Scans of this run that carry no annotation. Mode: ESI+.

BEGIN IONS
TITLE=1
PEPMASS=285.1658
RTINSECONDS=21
71.037 27
88.063 16
142.083 9
152.052 7
153.036 24
156.071 8
177.038 65
179.035 100
201.117 8
268.116 8
END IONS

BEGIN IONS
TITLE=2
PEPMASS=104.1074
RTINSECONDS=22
58.067 31
59.075 3
60.083 48
104.105 100
END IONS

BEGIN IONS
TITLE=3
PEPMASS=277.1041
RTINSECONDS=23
112.896 60
136.939 4
277.105 100
END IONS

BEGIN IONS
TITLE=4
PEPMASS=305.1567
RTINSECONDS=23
112.896 60
114.893 27
138.937 5
140.938 7
206.988 4
207.013 5
222.987 6
244.787 4
246.782 9
305.155 100
END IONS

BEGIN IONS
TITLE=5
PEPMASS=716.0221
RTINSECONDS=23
112.895 47
136.939 48
234.916 40
268.835 33
292.873 100
294.873 71
308.846 46
437.961 37
617.939 36
618.644 43
END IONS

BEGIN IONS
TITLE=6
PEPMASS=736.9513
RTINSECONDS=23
286.801 30
292.876 60
294.876 58
308.847 32
442.738 59
458.711 30
540.712 100
556.688 58
556.859 32
638.694 85
END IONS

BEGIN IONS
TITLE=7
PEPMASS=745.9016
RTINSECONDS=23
112.895 35
234.915 35
292.876 100
294.873 67
308.848 45
310.847 33
316.923 32
332.891 36
549.795 53
745.907 33
END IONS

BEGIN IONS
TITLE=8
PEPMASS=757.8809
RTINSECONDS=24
112.896 48
136.939 40
234.916 82
292.874 100
294.871 56
308.852 40
463.907 46
516.674 42
659.773 55
659.872 40
END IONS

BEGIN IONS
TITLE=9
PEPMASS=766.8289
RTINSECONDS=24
234.916 18
292.875 100
308.849 41
316.921 31
332.896 22
472.855 50
488.832 64
570.834 88
586.804 72
668.805 51
END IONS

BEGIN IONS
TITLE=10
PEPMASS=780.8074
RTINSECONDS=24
136.940 35
234.917 64
292.876 85
294.876 54
308.848 46
310.848 50
332.893 65
584.714 100
682.683 80
780.800 97
END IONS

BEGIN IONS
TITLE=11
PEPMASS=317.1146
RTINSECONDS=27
136.940 100
218.943 51
234.918 22
317.115 51
END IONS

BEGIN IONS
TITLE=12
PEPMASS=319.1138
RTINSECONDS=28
122.925 5
136.940 57
138.938 72
218.942 21
220.901 8
220.942 41
234.917 11
236.915 21
274.911 6
319.115 100
END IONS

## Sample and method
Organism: Mus musculus
Time: 16 weeks of age
Treatment: high-fat diet plus streptozotocin
Strain: C57BL/6
Material: dorsal root ganglia
Study: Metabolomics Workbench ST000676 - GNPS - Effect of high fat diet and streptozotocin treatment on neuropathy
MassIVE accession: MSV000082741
